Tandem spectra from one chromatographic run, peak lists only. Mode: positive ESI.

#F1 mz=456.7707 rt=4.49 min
| Ion m/z | RA |
| :--- | :--- |
| 58.0420 | 56 |
| 73.0286 | 385 |
| 80.0542 | 235 |
| 87.0436 | 123 |
| 89.0599 | 496 |
| 102.0680 | 304 |
| 111.0735 | 77 |
| 124.0802 | 427 |
| 133.0856 | 999 |
| 144.0751 | 89 |
| 146.0914 | 121 |
| 155.0966 | 119 |
| 166.0892 | 76 |
| 177.1123 | 352 |
| 178.1131 | 53 |
| 221.1391 | 131 |
| 454.2373 | 53 |
| 455.2397 | 104 |

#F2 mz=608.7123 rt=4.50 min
| Ion m/z | RA |
| :--- | :--- |
| 87.0421 | 140 |
| 89.0583 | 503 |
| 102.0655 | 231 |
| 117.0884 | 78 |
| 124.0782 | 336 |
| 131.0677 | 68 |
| 133.0829 | 999 |
| 144.0738 | 132 |
| 146.0904 | 203 |
| 155.0951 | 245 |
| 166.0871 | 124 |
| 175.0920 | 68 |
| 177.1087 | 591 |
| 188.0987 | 116 |
| 210.1140 | 120 |
| 221.1328 | 258 |
| 232.1238 | 66 |
| 243.1436 | 78 |

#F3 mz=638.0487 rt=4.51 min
| Ion m/z | RA |
| :--- | :--- |
| 87.0420 | 77 |
| 89.0579 | 449 |
| 102.0656 | 147 |
| 124.0785 | 270 |
| 133.0831 | 999 |
| 144.0739 | 238 |
| 146.0907 | 122 |
| 155.0957 | 206 |
| 166.0862 | 281 |
| 168.1030 | 88 |
| 175.0903 | 80 |
| 177.1081 | 594 |
| 188.0990 | 215 |
| 199.1214 | 165 |
| 210.1115 | 162 |
| 221.1331 | 211 |
| 232.1237 | 142 |
| 254.1360 | 114 |

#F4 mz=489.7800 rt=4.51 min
| Ion m/z | RA |
| :--- | :--- |
| 80.0529 | 141 |
| 89.0577 | 764 |
| 102.0656 | 266 |
| 124.0782 | 237 |
| 133.0829 | 999 |
| 137.0617 | 127 |
| 144.0736 | 554 |
| 146.0893 | 157 |
| 166.0866 | 319 |
| 174.0684 | 145 |
| 177.1085 | 593 |
| 188.0982 | 216 |
| 210.1109 | 140 |
| 221.1345 | 223 |
| 393.1978 | 106 |
| 437.2245 | 109 |
| 481.2502 | 106 |
| 488.2503 | 785 |

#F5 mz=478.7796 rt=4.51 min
| Ion m/z | RA |
| :--- | :--- |
| 73.0269 | 246 |
| 80.0533 | 236 |
| 87.0421 | 176 |
| 89.0582 | 999 |
| 102.0658 | 419 |
| 111.0703 | 89 |
| 124.0781 | 360 |
| 133.0830 | 927 |
| 134.0870 | 77 |
| 137.0603 | 87 |
| 144.0732 | 219 |
| 146.0899 | 183 |
| 166.0863 | 217 |
| 168.1032 | 106 |
| 177.1078 | 455 |
| 178.1113 | 77 |
| 221.1337 | 112 |
| 477.2452 | 153 |

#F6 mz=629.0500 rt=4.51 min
| Ion m/z | RA |
| :--- | :--- |
| 87.0425 | 99 |
| 89.0577 | 595 |
| 102.0652 | 219 |
| 124.0780 | 315 |
| 133.0835 | 999 |
| 144.0739 | 477 |
| 146.0919 | 189 |
| 155.0958 | 195 |
| 166.0864 | 527 |
| 177.1085 | 723 |
| 178.1121 | 95 |
| 188.0997 | 317 |
| 210.1115 | 278 |
| 221.1346 | 222 |
| 232.1252 | 152 |
| 254.1350 | 114 |
| 265.1567 | 120 |
| 393.1985 | 81 |

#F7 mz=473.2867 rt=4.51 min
| Ion m/z | RA |
| :--- | :--- |
| 73.0278 | 203 |
| 80.0528 | 163 |
| 87.0432 | 159 |
| 89.0580 | 999 |
| 102.0649 | 490 |
| 124.0779 | 414 |
| 131.0670 | 94 |
| 133.0831 | 843 |
| 137.0607 | 92 |
| 144.0744 | 348 |
| 166.0868 | 180 |
| 177.1088 | 607 |
| 188.0990 | 179 |
| 196.0806 | 104 |
| 210.1140 | 102 |
| 221.1330 | 174 |
| 393.1948 | 94 |
| 437.2293 | 121 |

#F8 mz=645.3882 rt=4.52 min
| Ion m/z | RA |
| :--- | :--- |
| 89.0572 | 687 |
| 102.0651 | 199 |
| 124.0767 | 261 |
| 133.0819 | 999 |
| 144.0725 | 398 |
| 146.0886 | 122 |
| 155.0946 | 157 |
| 166.0849 | 538 |
| 177.1066 | 565 |
| 188.0974 | 299 |
| 199.1192 | 90 |
| 210.1093 | 217 |
| 221.1304 | 219 |
| 232.1225 | 132 |
| 254.1337 | 119 |
| 265.1572 | 102 |
| 643.3321 | 164 |
| 643.6648 | 175 |

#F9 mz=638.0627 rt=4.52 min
| Ion m/z | RA |
| :--- | :--- |
| 80.0525 | 79 |
| 87.0415 | 77 |
| 89.0571 | 484 |
| 102.0646 | 221 |
| 117.0880 | 80 |
| 124.0765 | 315 |
| 133.0820 | 999 |
| 144.0724 | 182 |
| 146.0892 | 184 |
| 155.0941 | 231 |
| 166.0848 | 180 |
| 168.1014 | 83 |
| 177.1069 | 599 |
| 188.0974 | 140 |
| 199.1200 | 113 |
| 210.1095 | 87 |
| 221.1314 | 227 |
| 232.1222 | 74 |

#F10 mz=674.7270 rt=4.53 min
| Ion m/z | RA |
| :--- | :--- |
| 87.0412 | 103 |
| 89.0575 | 394 |
| 102.0648 | 97 |
| 124.0770 | 95 |
| 133.0818 | 999 |
| 144.0728 | 431 |
| 146.0895 | 144 |
| 166.0854 | 642 |
| 177.1066 | 566 |
| 188.0975 | 417 |
| 210.1092 | 378 |
| 221.1311 | 234 |
| 232.1220 | 295 |
| 254.1335 | 173 |
| 265.1566 | 106 |
| 276.1462 | 153 |
| 672.6810 | 617 |
| 673.0184 | 653 |

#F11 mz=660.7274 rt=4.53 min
| Ion m/z | RA |
| :--- | :--- |
| 89.0571 | 427 |
| 102.0650 | 137 |
| 124.0772 | 114 |
| 133.0816 | 999 |
| 144.0727 | 367 |
| 146.0885 | 88 |
| 155.0943 | 148 |
| 166.0848 | 475 |
| 177.1068 | 540 |
| 188.0966 | 308 |
| 210.1092 | 264 |
| 221.1315 | 289 |
| 232.1215 | 130 |
| 254.1345 | 114 |
| 276.1454 | 76 |
| 658.0090 | 215 |
| 658.3444 | 192 |
| 658.6754 | 158 |

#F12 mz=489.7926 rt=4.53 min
| Ion m/z | RA |
| :--- | :--- |
| 73.0266 | 150 |
| 80.0520 | 183 |
| 87.0416 | 82 |
| 89.0574 | 635 |
| 102.0643 | 304 |
| 124.0772 | 328 |
| 133.0820 | 999 |
| 134.0856 | 62 |
| 144.0726 | 178 |
| 146.0893 | 159 |
| 155.0944 | 133 |
| 166.0831 | 90 |
| 168.1026 | 74 |
| 177.1071 | 380 |
| 188.0969 | 74 |
| 210.1110 | 66 |
| 221.1326 | 111 |
| 488.2442 | 153 |

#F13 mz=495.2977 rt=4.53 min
| Ion m/z | RA |
| :--- | :--- |
| 73.0264 | 111 |
| 80.0521 | 146 |
| 87.0414 | 166 |
| 89.0574 | 853 |
| 102.0643 | 376 |
| 124.0766 | 497 |
| 133.0820 | 999 |
| 137.0587 | 88 |
| 144.0729 | 355 |
| 146.0892 | 185 |
| 155.0943 | 180 |
| 166.0851 | 298 |
| 177.1067 | 539 |
| 188.0981 | 195 |
| 210.1093 | 144 |
| 221.1314 | 186 |
| 437.2224 | 115 |
| 481.2465 | 90 |

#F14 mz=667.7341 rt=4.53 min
| Ion m/z | RA |
| :--- | :--- |
| 87.0422 | 84 |
| 89.0572 | 497 |
| 102.0645 | 170 |
| 124.0769 | 234 |
| 133.0819 | 999 |
| 144.0724 | 244 |
| 146.0898 | 147 |
| 155.0946 | 226 |
| 166.0850 | 228 |
| 168.1015 | 116 |
| 175.0900 | 99 |
| 177.1064 | 649 |
| 188.0971 | 258 |
| 199.1190 | 188 |
| 210.1086 | 195 |
| 221.1318 | 249 |
| 232.1224 | 168 |
| 254.1336 | 162 |

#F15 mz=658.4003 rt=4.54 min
| Ion m/z | RA |
| :--- | :--- |
| 89.0572 | 405 |
| 102.0641 | 134 |
| 124.0771 | 211 |
| 133.0820 | 999 |
| 144.0727 | 325 |
| 146.0893 | 166 |
| 155.0945 | 111 |
| 166.0851 | 509 |
| 168.1014 | 73 |
| 175.0901 | 69 |
| 177.1068 | 521 |
| 188.0967 | 279 |
| 199.1196 | 75 |
| 210.1082 | 164 |
| 221.1315 | 215 |
| 232.1236 | 192 |
| 254.1344 | 107 |
| 265.1563 | 78 |

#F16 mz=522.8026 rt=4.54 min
| Ion m/z | RA |
| :--- | :--- |
| 89.0582 | 770 |
| 102.0659 | 224 |
| 124.0779 | 254 |
| 133.0835 | 946 |
| 144.0739 | 602 |
| 146.0913 | 129 |
| 166.0869 | 586 |
| 168.1027 | 106 |
| 177.1088 | 620 |
| 188.0992 | 292 |
| 210.1129 | 160 |
| 221.1339 | 196 |
| 232.1268 | 135 |
| 254.1359 | 111 |
| 437.2275 | 102 |
| 519.7671 | 103 |
| 520.0173 | 152 |
| 521.2695 | 999 |

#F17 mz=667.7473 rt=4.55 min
| Ion m/z | RA |
| :--- | :--- |
| 87.0435 | 84 |
| 89.0585 | 475 |
| 102.0655 | 190 |
| 124.0782 | 178 |
| 131.0686 | 70 |
| 133.0836 | 999 |
| 144.0744 | 161 |
| 146.0915 | 169 |
| 155.0960 | 230 |
| 166.0863 | 123 |
| 175.0926 | 71 |
| 177.1087 | 693 |
| 188.0995 | 111 |
| 199.1202 | 66 |
| 210.1127 | 115 |
| 221.1344 | 205 |
| 232.1249 | 92 |
| 254.1365 | 72 |

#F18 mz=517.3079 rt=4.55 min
| Ion m/z | RA |
| :--- | :--- |
| 73.0270 | 78 |
| 80.0534 | 135 |
| 87.0428 | 86 |
| 89.0579 | 652 |
| 102.0657 | 320 |
| 124.0782 | 357 |
| 133.0836 | 999 |
| 144.0738 | 466 |
| 146.0912 | 148 |
| 155.0959 | 98 |
| 166.0868 | 360 |
| 177.1090 | 519 |
| 188.0990 | 194 |
| 210.1113 | 201 |
| 221.1337 | 176 |
| 232.1263 | 114 |
| 437.2234 | 85 |
| 481.2504 | 90 |

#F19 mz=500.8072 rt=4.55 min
| Ion m/z | RA |
| :--- | :--- |
| 73.0275 | 130 |
| 80.0531 | 123 |
| 87.0428 | 88 |
| 89.0580 | 578 |
| 102.0659 | 358 |
| 111.0709 | 56 |
| 117.0893 | 59 |
| 124.0787 | 433 |
| 133.0833 | 999 |
| 134.0851 | 63 |
| 144.0741 | 199 |
| 146.0913 | 232 |
| 155.0954 | 144 |
| 166.0863 | 119 |
| 177.1084 | 406 |
| 188.1001 | 89 |
| 210.1114 | 69 |
| 221.1334 | 124 |

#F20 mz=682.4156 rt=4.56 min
| Ion m/z | RA |
| :--- | :--- |
| 87.0422 | 99 |
| 89.0582 | 569 |
| 102.0658 | 189 |
| 124.0780 | 232 |
| 133.0837 | 999 |
| 134.0870 | 118 |
| 144.0733 | 202 |
| 146.0905 | 194 |
| 155.0959 | 251 |
| 166.0859 | 264 |
| 177.1089 | 768 |
| 188.0993 | 184 |
| 199.1209 | 212 |
| 210.1120 | 156 |
| 221.1333 | 308 |
| 232.1257 | 117 |
| 254.1365 | 138 |
| 265.1591 | 114 |

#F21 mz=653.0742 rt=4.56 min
| Ion m/z | RA |
| :--- | :--- |
| 89.0584 | 512 |
| 102.0664 | 199 |
| 124.0776 | 392 |
| 133.0835 | 999 |
| 134.0868 | 146 |
| 144.0747 | 145 |
| 146.0906 | 109 |
| 155.0972 | 177 |
| 166.0855 | 87 |
| 168.1042 | 112 |
| 177.1089 | 849 |
| 188.0983 | 110 |
| 199.1208 | 168 |
| 210.1120 | 111 |
| 221.1335 | 236 |
| 232.1262 | 85 |
| 265.1584 | 90 |
| 309.1827 | 86 |

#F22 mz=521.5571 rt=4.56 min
| Ion m/z | RA |
| :--- | :--- |
| 73.0271 | 113 |
| 80.0538 | 148 |
| 87.0423 | 132 |
| 89.0582 | 645 |
| 102.0658 | 309 |
| 124.0788 | 363 |
| 133.0833 | 999 |
| 144.0738 | 263 |
| 146.0905 | 176 |
| 155.0960 | 107 |
| 166.0873 | 210 |
| 168.1034 | 67 |
| 177.1087 | 505 |
| 188.0993 | 140 |
| 210.1116 | 92 |
| 221.1340 | 126 |
| 232.1254 | 84 |
| 481.2506 | 52 |

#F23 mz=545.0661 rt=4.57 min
| Ion m/z | RA |
| :--- | :--- |
| 89.0594 | 505 |
| 102.0667 | 174 |
| 124.0804 | 170 |
| 133.0855 | 999 |
| 144.0765 | 572 |
| 146.0937 | 128 |
| 155.0992 | 93 |
| 166.0893 | 511 |
| 177.1112 | 572 |
| 188.1028 | 452 |
| 210.1151 | 339 |
| 221.1368 | 223 |
| 232.1286 | 165 |
| 254.1408 | 138 |
| 481.2584 | 83 |
| 525.2838 | 98 |
| 543.2922 | 745 |
| 543.5427 | 741 |

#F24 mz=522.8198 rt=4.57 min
| Ion m/z | RA |
| :--- | :--- |
| 73.0287 | 123 |
| 80.0541 | 165 |
| 87.0435 | 93 |
| 89.0595 | 579 |
| 102.0674 | 357 |
| 124.0804 | 383 |
| 131.0692 | 56 |
| 133.0854 | 999 |
| 134.0890 | 64 |
| 144.0762 | 198 |
| 146.0928 | 173 |
| 155.0979 | 149 |
| 166.0895 | 159 |
| 177.1115 | 548 |
| 188.1024 | 117 |
| 210.1149 | 60 |
| 221.1368 | 141 |
| 521.2790 | 99 |

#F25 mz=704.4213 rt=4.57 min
| Ion m/z | RA |
| :--- | :--- |
| 89.0593 | 538 |
| 102.0672 | 157 |
| 124.0814 | 207 |
| 133.0852 | 999 |
| 144.0761 | 330 |
| 146.0930 | 139 |
| 155.0980 | 154 |
| 166.0889 | 493 |
| 177.1121 | 730 |
| 188.1020 | 422 |
| 210.1146 | 218 |
| 221.1349 | 213 |
| 232.1280 | 183 |
| 254.1405 | 222 |
| 265.1624 | 152 |
| 644.0031 | 171 |
| 702.3896 | 202 |
| 702.7208 | 116 |

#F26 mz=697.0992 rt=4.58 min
| Ion m/z | RA |
| :--- | :--- |
| 80.0536 | 81 |
| 87.0433 | 84 |
| 89.0593 | 558 |
| 102.0680 | 212 |
| 124.0798 | 281 |
| 133.0856 | 999 |
| 144.0763 | 92 |
| 146.0930 | 208 |
| 155.0985 | 280 |
| 166.0898 | 160 |
| 177.1116 | 855 |
| 188.1025 | 188 |
| 190.1194 | 77 |
| 199.1239 | 194 |
| 210.1140 | 98 |
| 221.1384 | 383 |
| 232.1298 | 107 |
| 243.1518 | 84 |

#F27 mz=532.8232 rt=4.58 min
| Ion m/z | RA |
| :--- | :--- |
| 73.0285 | 99 |
| 80.0545 | 164 |
| 87.0434 | 82 |
| 89.0593 | 643 |
| 102.0674 | 355 |
| 124.0800 | 423 |
| 133.0855 | 999 |
| 134.0881 | 58 |
| 144.0762 | 227 |
| 146.0930 | 181 |
| 155.0988 | 134 |
| 166.0892 | 202 |
| 168.1060 | 70 |
| 177.1111 | 463 |
| 188.1017 | 141 |
| 210.1167 | 95 |
| 221.1369 | 100 |
| 232.1270 | 74 |

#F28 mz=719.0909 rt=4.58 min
| Ion m/z | RA |
| :--- | :--- |
| 80.0541 | 94 |
| 89.0594 | 484 |
| 117.0906 | 129 |
| 124.0804 | 189 |
| 133.0855 | 999 |
| 144.0766 | 221 |
| 146.0941 | 130 |
| 166.0890 | 392 |
| 175.0930 | 104 |
| 177.1107 | 531 |
| 188.1019 | 334 |
| 210.1151 | 221 |
| 221.1373 | 322 |
| 232.1292 | 210 |
| 254.1413 | 174 |
| 716.7220 | 153 |
| 717.0631 | 213 |
| 717.3952 | 177 |

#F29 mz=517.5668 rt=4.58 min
| Ion m/z | RA |
| :--- | :--- |
| 73.0292 | 90 |
| 80.0550 | 132 |
| 89.0597 | 759 |
| 102.0671 | 359 |
| 124.0805 | 356 |
| 133.0858 | 999 |
| 134.0892 | 83 |
| 144.0766 | 241 |
| 146.0925 | 84 |
| 155.0991 | 69 |
| 166.0896 | 218 |
| 175.0926 | 81 |
| 177.1111 | 437 |
| 188.1022 | 92 |
| 210.1157 | 66 |
| 221.1376 | 191 |
| 305.1546 | 96 |
| 437.2360 | 79 |

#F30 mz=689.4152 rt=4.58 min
| Ion m/z | RA |
| :--- | :--- |
| 89.0590 | 406 |
| 102.0688 | 84 |
| 124.0808 | 145 |
| 133.0854 | 999 |
| 134.0885 | 116 |
| 144.0758 | 232 |
| 146.0917 | 116 |
| 155.0975 | 94 |
| 166.0895 | 389 |
| 175.0958 | 81 |
| 177.1109 | 653 |
| 188.1019 | 357 |
| 199.1243 | 184 |
| 210.1159 | 137 |
| 221.1374 | 394 |
| 232.1297 | 153 |
| 254.1423 | 131 |
| 257.8213 | 75 |

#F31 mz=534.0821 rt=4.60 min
| Ion m/z | RA |
| :--- | :--- |
| 73.0291 | 136 |
| 80.0559 | 150 |
| 87.0443 | 155 |
| 89.0607 | 525 |
| 102.0679 | 311 |
| 111.0741 | 46 |
| 117.0937 | 52 |
| 124.0812 | 468 |
| 133.0865 | 999 |
| 144.0768 | 151 |
| 146.0945 | 156 |
| 155.0996 | 163 |
| 166.0909 | 91 |
| 177.1137 | 461 |
| 188.1049 | 78 |
| 199.1266 | 58 |
| 210.1175 | 57 |
| 221.1388 | 134 |

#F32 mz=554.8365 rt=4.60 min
| Ion m/z | RA |
| :--- | :--- |
| 73.0290 | 87 |
| 80.0547 | 124 |
| 87.0446 | 80 |
| 89.0602 | 512 |
| 102.0683 | 274 |
| 124.0814 | 297 |
| 133.0863 | 999 |
| 144.0778 | 195 |
| 146.0940 | 180 |
| 155.0998 | 138 |
| 166.0901 | 171 |
| 175.0922 | 69 |
| 177.1127 | 447 |
| 188.1042 | 176 |
| 199.1258 | 66 |
| 210.1172 | 89 |
| 221.1390 | 155 |
| 232.1304 | 69 |

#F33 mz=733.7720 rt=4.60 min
| Ion m/z | RA |
| :--- | :--- |
| 87.0444 | 103 |
| 89.0597 | 765 |
| 102.0682 | 191 |
| 133.0860 | 999 |
| 144.0773 | 321 |
| 146.0955 | 104 |
| 155.0998 | 210 |
| 166.0921 | 517 |
| 177.1126 | 799 |
| 188.1042 | 492 |
| 210.1165 | 230 |
| 221.1387 | 377 |
| 232.1293 | 363 |
| 254.1443 | 321 |
| 265.1636 | 175 |
| 276.1544 | 169 |
| 731.4041 | 125 |
| 731.7418 | 203 |

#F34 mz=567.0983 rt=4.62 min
| Ion m/z | RA |
| :--- | :--- |
| 80.0548 | 145 |
| 87.0444 | 134 |
| 89.0602 | 557 |
| 102.0680 | 343 |
| 124.0812 | 329 |
| 133.0864 | 999 |
| 144.0777 | 222 |
| 146.0944 | 245 |
| 155.0994 | 172 |
| 166.0909 | 166 |
| 168.1067 | 82 |
| 177.1130 | 553 |
| 188.1037 | 146 |
| 210.1156 | 110 |
| 221.1387 | 152 |
| 232.1299 | 88 |
| 565.3104 | 84 |
| 565.5604 | 86 |

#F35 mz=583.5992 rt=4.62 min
| Ion m/z | RA |
| :--- | :--- |
| 80.0548 | 89 |
| 87.0438 | 81 |
| 89.0604 | 562 |
| 102.0681 | 198 |
| 124.0813 | 345 |
| 133.0865 | 999 |
| 144.0774 | 400 |
| 146.0943 | 186 |
| 155.0996 | 147 |
| 166.0909 | 399 |
| 168.1062 | 82 |
| 175.0921 | 79 |
| 177.1126 | 570 |
| 188.1033 | 282 |
| 210.1166 | 211 |
| 221.1385 | 216 |
| 232.1308 | 157 |
| 254.1436 | 109 |

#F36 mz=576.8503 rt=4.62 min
| Ion m/z | RA |
| :--- | :--- |
| 73.0289 | 76 |
| 80.0552 | 102 |
| 87.0444 | 86 |
| 89.0605 | 529 |
| 102.0680 | 283 |
| 124.0813 | 314 |
| 133.0864 | 999 |
| 144.0773 | 181 |
| 146.0941 | 214 |
| 155.0998 | 165 |
| 166.0909 | 175 |
| 168.1081 | 86 |
| 177.1126 | 510 |
| 188.1037 | 141 |
| 199.1265 | 70 |
| 210.1171 | 94 |
| 221.1392 | 175 |
| 232.1300 | 90 |

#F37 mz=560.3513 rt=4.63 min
| Ion m/z | RA |
| :--- | :--- |
| 73.0286 | 94 |
| 80.0555 | 111 |
| 87.0445 | 95 |
| 89.0599 | 526 |
| 102.0685 | 263 |
| 111.0740 | 88 |
| 124.0811 | 363 |
| 133.0865 | 999 |
| 144.0775 | 297 |
| 146.0939 | 176 |
| 155.0995 | 121 |
| 166.0908 | 220 |
| 168.1067 | 103 |
| 177.1136 | 459 |
| 188.1040 | 196 |
| 210.1178 | 78 |
| 221.1372 | 179 |
| 254.1423 | 69 |

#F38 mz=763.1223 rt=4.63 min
| Ion m/z | RA |
| :--- | :--- |
| 87.0444 | 97 |
| 89.0609 | 363 |
| 117.0917 | 93 |
| 131.0704 | 115 |
| 133.0864 | 999 |
| 134.0906 | 136 |
| 144.0756 | 159 |
| 146.0946 | 129 |
| 155.0979 | 158 |
| 166.0907 | 299 |
| 177.1136 | 748 |
| 188.1037 | 430 |
| 199.1268 | 102 |
| 210.1164 | 193 |
| 221.1420 | 349 |
| 232.1333 | 203 |
| 254.1433 | 282 |
| 265.1630 | 160 |

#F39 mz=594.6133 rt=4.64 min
| Ion m/z | RA |
| :--- | :--- |
| 80.0544 | 80 |
| 87.0445 | 83 |
| 89.0602 | 576 |
| 102.0680 | 261 |
| 124.0810 | 287 |
| 133.0865 | 999 |
| 144.0776 | 364 |
| 146.0937 | 196 |
| 155.0996 | 163 |
| 166.0909 | 338 |
| 168.1077 | 80 |
| 177.1126 | 659 |
| 188.1042 | 270 |
| 199.1263 | 85 |
| 210.1170 | 203 |
| 221.1383 | 201 |
| 232.1307 | 150 |
| 265.1624 | 79 |

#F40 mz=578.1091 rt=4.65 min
| Ion m/z | RA |
| :--- | :--- |
| 73.0294 | 77 |
| 80.0553 | 135 |
| 87.0440 | 107 |
| 89.0602 | 558 |
| 102.0682 | 282 |
| 124.0814 | 380 |
| 131.0709 | 63 |
| 133.0865 | 999 |
| 144.0770 | 159 |
| 146.0946 | 218 |
| 155.0993 | 191 |
| 166.0900 | 145 |
| 168.1078 | 70 |
| 177.1124 | 517 |
| 188.1028 | 89 |
| 199.1259 | 88 |
| 221.1380 | 150 |
| 232.1301 | 68 |

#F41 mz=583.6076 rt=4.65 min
| Ion m/z | RA |
| :--- | :--- |
| 80.0549 | 98 |
| 87.0446 | 130 |
| 89.0601 | 595 |
| 102.0680 | 293 |
| 124.0812 | 312 |
| 131.0719 | 74 |
| 133.0865 | 999 |
| 144.0774 | 331 |
| 146.0945 | 218 |
| 155.0995 | 131 |
| 166.0904 | 406 |
| 168.1081 | 83 |
| 175.0966 | 82 |
| 177.1126 | 592 |
| 188.1038 | 214 |
| 210.1159 | 147 |
| 221.1386 | 166 |
| 232.1303 | 104 |

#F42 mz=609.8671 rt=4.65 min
| Ion m/z | RA |
| :--- | :--- |
| 80.0550 | 90 |
| 87.0449 | 103 |
| 89.0601 | 504 |
| 102.0679 | 297 |
| 124.0812 | 314 |
| 131.0702 | 70 |
| 133.0863 | 999 |
| 144.0776 | 174 |
| 146.0944 | 213 |
| 155.0993 | 184 |
| 166.0902 | 213 |
| 168.1078 | 79 |
| 177.1126 | 542 |
| 188.1036 | 135 |
| 199.1257 | 84 |
| 210.1171 | 109 |
| 221.1388 | 176 |
| 232.1309 | 75 |

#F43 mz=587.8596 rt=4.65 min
| Ion m/z | RA |
| :--- | :--- |
| 73.0291 | 82 |
| 80.0548 | 131 |
| 87.0447 | 115 |
| 89.0602 | 580 |
| 102.0680 | 378 |
| 124.0812 | 359 |
| 133.0864 | 999 |
| 134.0905 | 65 |
| 144.0774 | 103 |
| 146.0944 | 215 |
| 155.0998 | 175 |
| 166.0904 | 127 |
| 168.1072 | 82 |
| 177.1130 | 454 |
| 188.1031 | 120 |
| 199.1262 | 63 |
| 210.1161 | 70 |
| 221.1389 | 137 |

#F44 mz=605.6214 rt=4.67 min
| Ion m/z | RA |
| :--- | :--- |
| 80.0558 | 83 |
| 87.0462 | 128 |
| 89.0620 | 522 |
| 102.0702 | 234 |
| 124.0835 | 262 |
| 133.0890 | 999 |
| 144.0796 | 303 |
| 146.0971 | 155 |
| 155.1026 | 136 |
| 166.0937 | 334 |
| 168.1106 | 124 |
| 175.0978 | 92 |
| 177.1160 | 549 |
| 188.1066 | 199 |
| 210.1199 | 151 |
| 221.1429 | 164 |
| 232.1344 | 148 |
| 254.1479 | 116 |

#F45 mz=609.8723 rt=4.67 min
| Ion m/z | RA |
| :--- | :--- |
| 80.0569 | 132 |
| 87.0462 | 84 |
| 89.0619 | 469 |
| 102.0703 | 251 |
| 124.0838 | 373 |
| 131.0723 | 62 |
| 133.0887 | 999 |
| 134.0932 | 61 |
| 144.0807 | 112 |
| 146.0970 | 195 |
| 155.1020 | 160 |
| 166.0938 | 135 |
| 168.1095 | 90 |
| 177.1158 | 490 |
| 188.1072 | 106 |
| 199.1301 | 89 |
| 210.1206 | 65 |
| 221.1434 | 149 |

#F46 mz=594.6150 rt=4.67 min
| Ion m/z | RA |
| :--- | :--- |
| 80.0569 | 109 |
| 89.0618 | 415 |
| 102.0701 | 330 |
| 124.0833 | 330 |
| 131.0722 | 71 |
| 133.0890 | 999 |
| 134.0931 | 74 |
| 144.0798 | 331 |
| 146.0978 | 166 |
| 155.1021 | 176 |
| 166.0936 | 274 |
| 177.1165 | 463 |
| 188.1063 | 255 |
| 199.1273 | 72 |
| 210.1230 | 104 |
| 221.1444 | 187 |
| 265.1679 | 83 |
| 572.2653 | 75 |

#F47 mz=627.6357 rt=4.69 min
| Ion m/z | RA |
| :--- | :--- |
| 80.0580 | 101 |
| 87.0472 | 100 |
| 89.0634 | 593 |
| 102.0719 | 249 |
| 124.0857 | 283 |
| 133.0913 | 999 |
| 144.0832 | 280 |
| 146.0996 | 223 |
| 155.1042 | 137 |
| 166.0969 | 370 |
| 177.1192 | 714 |
| 188.1106 | 240 |
| 199.1327 | 126 |
| 210.1251 | 131 |
| 221.1464 | 210 |
| 232.1385 | 147 |
| 254.1525 | 99 |
| 560.2835 | 108 |

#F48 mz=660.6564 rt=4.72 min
| Ion m/z | RA |
| :--- | :--- |
| 80.0573 | 104 |
| 87.0471 | 106 |
| 89.0629 | 585 |
| 102.0714 | 298 |
| 124.0850 | 321 |
| 133.0905 | 999 |
| 144.0820 | 316 |
| 146.0990 | 263 |
| 155.1044 | 242 |
| 166.0959 | 299 |
| 177.1181 | 634 |
| 188.1096 | 274 |
| 199.1311 | 112 |
| 210.1233 | 211 |
| 221.1452 | 279 |
| 232.1380 | 146 |
| 254.1509 | 121 |
| 265.1721 | 100 |

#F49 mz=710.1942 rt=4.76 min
| Ion m/z | RA |
| :--- | :--- |
| 87.0470 | 92 |
| 89.0628 | 448 |
| 102.0709 | 220 |
| 117.0949 | 84 |
| 124.0848 | 303 |
| 133.0903 | 999 |
| 144.0816 | 109 |
| 146.0991 | 211 |
| 155.1037 | 258 |
| 166.0954 | 99 |
| 168.1123 | 122 |
| 175.1013 | 92 |
| 177.1177 | 625 |
| 188.1092 | 119 |
| 199.1316 | 191 |
| 221.1448 | 277 |
| 243.1588 | 83 |
| 265.1731 | 132 |

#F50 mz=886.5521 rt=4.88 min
| Ion m/z | RA |
| :--- | :--- |
| 89.0575 | 407 |
| 117.0882 | 167 |
| 124.0773 | 144 |
| 131.0669 | 111 |
| 133.0822 | 999 |
| 144.0727 | 140 |
| 146.0900 | 184 |
| 155.0952 | 215 |
| 166.0853 | 134 |
| 168.1026 | 165 |
| 177.1075 | 934 |
| 188.0976 | 132 |
| 199.1198 | 236 |
| 221.1317 | 456 |
| 243.1439 | 193 |
| 254.1352 | 119 |
| 265.1564 | 254 |
| 309.1829 | 132 |

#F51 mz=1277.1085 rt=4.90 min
| Ion m/z | RA |
| :--- | :--- |
| 117.0842 | 122 |
| 133.0778 | 284 |
| 177.1039 | 223 |
| 219.1110 | 142 |
| 221.1273 | 189 |
| 265.1490 | 102 |
| 353.1974 | 157 |
| 441.2523 | 103 |
| 485.2739 | 122 |
| 573.3315 | 130 |
| 617.3457 | 157 |
| 705.3984 | 121 |
| 925.5197 | 101 |
| 1274.0090 | 171 |
| 1274.3542 | 268 |
| 1274.6698 | 602 |
| 1275.0140 | 839 |
| 1275.3516 | 999 |

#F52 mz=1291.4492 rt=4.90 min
| Ion m/z | RA |
| :--- | :--- |
| 133.0823 | 216 |
| 178.1090 | 142 |
| 265.1505 | 157 |
| 309.1768 | 263 |
| 353.2003 | 133 |
| 397.2223 | 152 |
| 485.2743 | 161 |
| 529.2980 | 215 |
| 573.3217 | 229 |
| 617.3498 | 174 |
| 705.3976 | 177 |
| 848.4449 | 165 |
| 1269.6677 | 172 |
| 1288.3884 | 181 |
| 1288.9918 | 150 |
| 1289.0442 | 160 |
| 1289.3409 | 683 |
| 1289.6882 | 999 |

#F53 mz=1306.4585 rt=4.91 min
| Ion m/z | RA |
| :--- | :--- |
| 89.0562 | 141 |
| 133.0815 | 716 |
| 175.0875 | 150 |
| 177.1038 | 725 |
| 219.1097 | 141 |
| 265.1511 | 509 |
| 309.1762 | 356 |
| 485.2704 | 318 |
| 547.3176 | 144 |
| 591.3356 | 208 |
| 617.3445 | 141 |
| 670.8680 | 155 |
| 793.4351 | 139 |
| 1258.8829 | 142 |
| 1303.6665 | 161 |
| 1304.0262 | 583 |
| 1304.3667 | 999 |
| 1304.7019 | 544 |

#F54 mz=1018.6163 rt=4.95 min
| Ion m/z | RA |
| :--- | :--- |
| 89.0592 | 237 |
| 117.0889 | 123 |
| 133.0827 | 999 |
| 146.0902 | 140 |
| 175.0897 | 92 |
| 177.1070 | 362 |
| 199.1200 | 234 |
| 201.1147 | 142 |
| 221.1344 | 491 |
| 232.1233 | 129 |
| 234.1463 | 269 |
| 243.1462 | 131 |
| 254.1375 | 110 |
| 265.1591 | 159 |
| 309.1802 | 144 |
| 353.2113 | 137 |
| 485.2847 | 148 |
| 529.3162 | 122 |

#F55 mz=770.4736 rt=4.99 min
| Ion m/z | RA |
| :--- | :--- |
| 87.0456 | 152 |
| 89.0604 | 423 |
| 102.0687 | 235 |
| 117.0925 | 176 |
| 124.0814 | 326 |
| 133.0862 | 999 |
| 144.0779 | 143 |
| 146.0936 | 154 |
| 155.0992 | 113 |
| 166.0916 | 219 |
| 168.1077 | 191 |
| 177.1130 | 759 |
| 188.1032 | 186 |
| 190.1203 | 127 |
| 210.1175 | 180 |
| 219.1188 | 112 |
| 221.1396 | 316 |
| 265.1660 | 146 |

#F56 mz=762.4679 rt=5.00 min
| Ion m/z | RA |
| :--- | :--- |
| 87.0438 | 114 |
| 89.0602 | 462 |
| 102.0679 | 218 |
| 117.0904 | 163 |
| 124.0804 | 320 |
| 133.0865 | 999 |
| 144.0773 | 197 |
| 146.0939 | 259 |
| 155.0994 | 180 |
| 166.0898 | 251 |
| 168.1070 | 150 |
| 177.1137 | 700 |
| 188.1034 | 183 |
| 199.1284 | 121 |
| 210.1182 | 156 |
| 221.1377 | 246 |
| 232.1300 | 192 |
| 265.1644 | 120 |

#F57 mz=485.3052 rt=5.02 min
| Ion m/z | RA |
| :--- | :--- |
| 73.0306 | 313 |
| 89.0613 | 370 |
| 102.0681 | 366 |
| 117.0915 | 162 |
| 124.0842 | 270 |
| 125.0886 | 177 |
| 133.0865 | 999 |
| 146.0942 | 173 |
| 155.0984 | 199 |
| 168.1057 | 177 |
| 177.1139 | 158 |
| 207.0554 | 146 |
| 365.1503 | 160 |
| 370.8812 | 130 |
| 411.2915 | 199 |
| 412.2849 | 250 |
| 430.2967 | 152 |
| 433.4151 | 128 |

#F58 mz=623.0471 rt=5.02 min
| Ion m/z | RA |
| :--- | :--- |
| 73.0295 | 132 |
| 80.0555 | 155 |
| 87.0443 | 168 |
| 89.0599 | 614 |
| 102.0680 | 385 |
| 124.0812 | 404 |
| 133.0864 | 999 |
| 144.0775 | 214 |
| 146.0943 | 182 |
| 155.0993 | 141 |
| 166.0906 | 155 |
| 168.1085 | 112 |
| 177.1133 | 487 |
| 188.1038 | 224 |
| 199.1253 | 90 |
| 210.1168 | 145 |
| 221.1378 | 160 |
| 540.0059 | 144 |

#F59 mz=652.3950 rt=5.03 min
| Ion m/z | RA |
| :--- | :--- |
| 73.0294 | 122 |
| 80.0552 | 101 |
| 87.0451 | 114 |
| 89.0604 | 507 |
| 102.0687 | 263 |
| 117.0927 | 106 |
| 124.0813 | 346 |
| 133.0861 | 999 |
| 144.0779 | 195 |
| 146.0947 | 252 |
| 155.1001 | 130 |
| 166.0903 | 265 |
| 168.1080 | 149 |
| 177.1129 | 510 |
| 188.1050 | 203 |
| 210.1176 | 118 |
| 221.1357 | 168 |
| 254.1420 | 85 |

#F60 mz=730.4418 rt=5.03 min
| Ion m/z | RA |
| :--- | :--- |
| 87.0457 | 168 |
| 89.0603 | 441 |
| 102.0679 | 178 |
| 117.0915 | 234 |
| 124.0813 | 393 |
| 131.0713 | 122 |
| 133.0870 | 999 |
| 144.0771 | 338 |
| 146.0936 | 290 |
| 155.1002 | 230 |
| 166.0910 | 374 |
| 168.1067 | 114 |
| 177.1122 | 877 |
| 188.1042 | 175 |
| 210.1142 | 113 |
| 221.1406 | 237 |
| 232.1305 | 102 |
| 254.1438 | 106 |

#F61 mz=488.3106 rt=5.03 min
| Ion m/z | RA |
| :--- | :--- |
| 73.0298 | 612 |
| 89.0605 | 999 |
| 133.0854 | 475 |
| 137.0249 | 226 |
| 152.0557 | 256 |
| 161.0636 | 222 |
| 162.9165 | 267 |
| 196.0883 | 219 |
| 206.9267 | 229 |
| 207.0566 | 301 |
| 209.1447 | 198 |
| 301.1607 | 195 |
| 326.0471 | 195 |
| 406.8706 | 226 |
| 413.2789 | 232 |
| 414.2775 | 284 |
| 452.2696 | 229 |
| 470.2962 | 722 |

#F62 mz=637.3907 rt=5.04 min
| Ion m/z | RA |
| :--- | :--- |
| 73.0284 | 114 |
| 80.0550 | 117 |
| 87.0440 | 160 |
| 89.0599 | 628 |
| 102.0680 | 347 |
| 117.0915 | 126 |
| 124.0812 | 530 |
| 133.0863 | 999 |
| 144.0768 | 317 |
| 146.0940 | 236 |
| 155.0997 | 166 |
| 166.0909 | 333 |
| 168.1086 | 144 |
| 177.1126 | 759 |
| 188.1042 | 210 |
| 210.1178 | 95 |
| 221.1381 | 201 |
| 232.1295 | 162 |

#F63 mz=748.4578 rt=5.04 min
| Ion m/z | RA |
| :--- | :--- |
| 87.0456 | 94 |
| 89.0599 | 236 |
| 102.0684 | 213 |
| 124.0809 | 231 |
| 129.0527 | 129 |
| 133.0861 | 999 |
| 144.0757 | 102 |
| 146.0952 | 138 |
| 155.1016 | 97 |
| 166.0920 | 322 |
| 168.1075 | 203 |
| 177.1131 | 580 |
| 188.1033 | 174 |
| 190.1188 | 90 |
| 199.1252 | 130 |
| 210.1159 | 126 |
| 221.1401 | 292 |
| 235.7930 | 114 |

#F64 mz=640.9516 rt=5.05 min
| Ion m/z | RA |
| :--- | :--- |
| 73.0294 | 100 |
| 80.0551 | 124 |
| 87.0443 | 107 |
| 89.0604 | 511 |
| 102.0683 | 273 |
| 124.0810 | 465 |
| 133.0869 | 999 |
| 144.0775 | 191 |
| 146.0948 | 344 |
| 155.0985 | 158 |
| 166.0901 | 270 |
| 168.1071 | 179 |
| 177.1129 | 650 |
| 188.1040 | 231 |
| 199.1260 | 101 |
| 210.1167 | 196 |
| 221.1381 | 183 |
| 232.1299 | 136 |

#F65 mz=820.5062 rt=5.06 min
| Ion m/z | RA |
| :--- | :--- |
| 87.0451 | 164 |
| 89.0595 | 569 |
| 102.0683 | 294 |
| 117.0899 | 153 |
| 124.0821 | 473 |
| 133.0865 | 999 |
| 144.0791 | 193 |
| 146.0941 | 375 |
| 155.0988 | 248 |
| 168.1068 | 351 |
| 177.1120 | 625 |
| 188.1050 | 158 |
| 199.1283 | 298 |
| 201.1152 | 187 |
| 221.1392 | 386 |
| 232.1305 | 203 |
| 243.1549 | 158 |
| 254.1446 | 167 |

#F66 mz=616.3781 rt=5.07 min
| Ion m/z | RA |
| :--- | :--- |
| 73.0289 | 118 |
| 80.0551 | 113 |
| 87.0439 | 120 |
| 89.0598 | 487 |
| 102.0687 | 328 |
| 124.0814 | 362 |
| 133.0863 | 999 |
| 144.0773 | 241 |
| 146.0947 | 313 |
| 155.0996 | 148 |
| 166.0906 | 248 |
| 168.1080 | 176 |
| 177.1131 | 582 |
| 188.1035 | 188 |
| 199.1239 | 104 |
| 210.1159 | 100 |
| 221.1399 | 194 |
| 232.1297 | 107 |

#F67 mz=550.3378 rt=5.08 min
| Ion m/z | RA |
| :--- | :--- |
| 73.0294 | 134 |
| 80.0550 | 219 |
| 89.0603 | 562 |
| 102.0689 | 604 |
| 117.0911 | 89 |
| 124.0815 | 446 |
| 133.0862 | 999 |
| 137.0652 | 67 |
| 144.0769 | 174 |
| 146.0940 | 172 |
| 155.0994 | 159 |
| 166.0906 | 231 |
| 177.1116 | 447 |
| 188.1044 | 197 |
| 190.1211 | 73 |
| 210.1162 | 73 |
| 232.1285 | 66 |
| 254.1433 | 68 |

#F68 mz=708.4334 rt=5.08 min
| Ion m/z | RA |
| :--- | :--- |
| 73.0294 | 148 |
| 89.0603 | 430 |
| 102.0677 | 253 |
| 117.0906 | 105 |
| 124.0811 | 390 |
| 133.0861 | 999 |
| 144.0785 | 214 |
| 146.0951 | 201 |
| 155.1006 | 144 |
| 166.0906 | 137 |
| 168.1083 | 97 |
| 177.1135 | 525 |
| 188.1030 | 232 |
| 210.1173 | 125 |
| 221.1394 | 200 |
| 232.1302 | 122 |
| 254.1422 | 125 |
| 265.1634 | 134 |

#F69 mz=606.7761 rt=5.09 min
| Ion m/z | RA |
| :--- | :--- |
| 80.0551 | 161 |
| 87.0448 | 104 |
| 89.0606 | 472 |
| 102.0679 | 314 |
| 117.0919 | 88 |
| 124.0818 | 389 |
| 133.0863 | 999 |
| 144.0774 | 178 |
| 146.0940 | 287 |
| 155.1003 | 124 |
| 166.0910 | 179 |
| 168.1071 | 90 |
| 177.1131 | 480 |
| 188.1041 | 123 |
| 210.1177 | 97 |
| 221.1385 | 213 |
| 232.1292 | 116 |
| 254.1443 | 92 |

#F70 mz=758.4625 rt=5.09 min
| Ion m/z | RA |
| :--- | :--- |
| 80.0550 | 130 |
| 87.0438 | 190 |
| 89.0595 | 298 |
| 102.0679 | 193 |
| 117.0931 | 100 |
| 124.0825 | 216 |
| 131.0715 | 72 |
| 133.0862 | 999 |
| 144.0766 | 115 |
| 146.0944 | 273 |
| 155.0991 | 127 |
| 166.0889 | 228 |
| 168.1090 | 143 |
| 177.1132 | 624 |
| 188.1026 | 216 |
| 210.1207 | 162 |
| 221.1396 | 198 |
| 232.1299 | 161 |

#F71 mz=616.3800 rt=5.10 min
| Ion m/z | RA |
| :--- | :--- |
| 80.0548 | 165 |
| 87.0454 | 139 |
| 89.0599 | 659 |
| 102.0680 | 401 |
| 117.0919 | 148 |
| 124.0811 | 575 |
| 133.0865 | 999 |
| 144.0768 | 252 |
| 146.0937 | 169 |
| 155.1000 | 125 |
| 166.0902 | 244 |
| 168.1078 | 112 |
| 177.1129 | 587 |
| 188.1047 | 218 |
| 199.1260 | 112 |
| 210.1158 | 116 |
| 221.1404 | 211 |
| 232.1304 | 98 |

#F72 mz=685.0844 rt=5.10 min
| Ion m/z | RA |
| :--- | :--- |
| 80.0549 | 90 |
| 87.0443 | 122 |
| 89.0602 | 494 |
| 102.0675 | 263 |
| 117.0921 | 86 |
| 124.0820 | 326 |
| 133.0866 | 999 |
| 144.0770 | 234 |
| 146.0935 | 226 |
| 155.0990 | 148 |
| 166.0898 | 138 |
| 168.1074 | 111 |
| 177.1125 | 537 |
| 188.1036 | 244 |
| 210.1160 | 120 |
| 221.1377 | 181 |
| 232.1298 | 125 |
| 254.1431 | 97 |

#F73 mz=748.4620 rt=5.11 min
| Ion m/z | RA |
| :--- | :--- |
| 89.0601 | 392 |
| 102.0685 | 378 |
| 117.0916 | 165 |
| 124.0813 | 408 |
| 133.0866 | 999 |
| 144.0776 | 222 |
| 146.0944 | 298 |
| 155.0997 | 158 |
| 166.0905 | 289 |
| 168.1057 | 159 |
| 177.1125 | 529 |
| 178.1148 | 113 |
| 188.1041 | 94 |
| 210.1165 | 93 |
| 221.1380 | 322 |
| 232.1321 | 132 |
| 254.1460 | 119 |
| 265.1634 | 121 |

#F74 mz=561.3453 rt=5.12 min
| Ion m/z | RA |
| :--- | :--- |
| 73.0290 | 117 |
| 80.0543 | 167 |
| 87.0443 | 74 |
| 89.0602 | 692 |
| 102.0678 | 371 |
| 117.0908 | 82 |
| 124.0815 | 441 |
| 133.0869 | 999 |
| 144.0772 | 188 |
| 146.0938 | 212 |
| 155.1023 | 129 |
| 166.0905 | 244 |
| 168.1078 | 78 |
| 177.1119 | 500 |
| 188.1027 | 168 |
| 190.1213 | 81 |
| 221.1353 | 184 |
| 232.1290 | 82 |

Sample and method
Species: Homo sapiens
Mass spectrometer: maXis
Preparation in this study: Fecal extracts analysed by C18 reversed-phase UHPLC coupled to a high-resolution Q-Exactive mass spectrometer.
Clinical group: Crohn's disease
Material: feces
Project: IBD Severity Part 2 Human Samples
Keywords: Human, IBD, Fecal, Serum
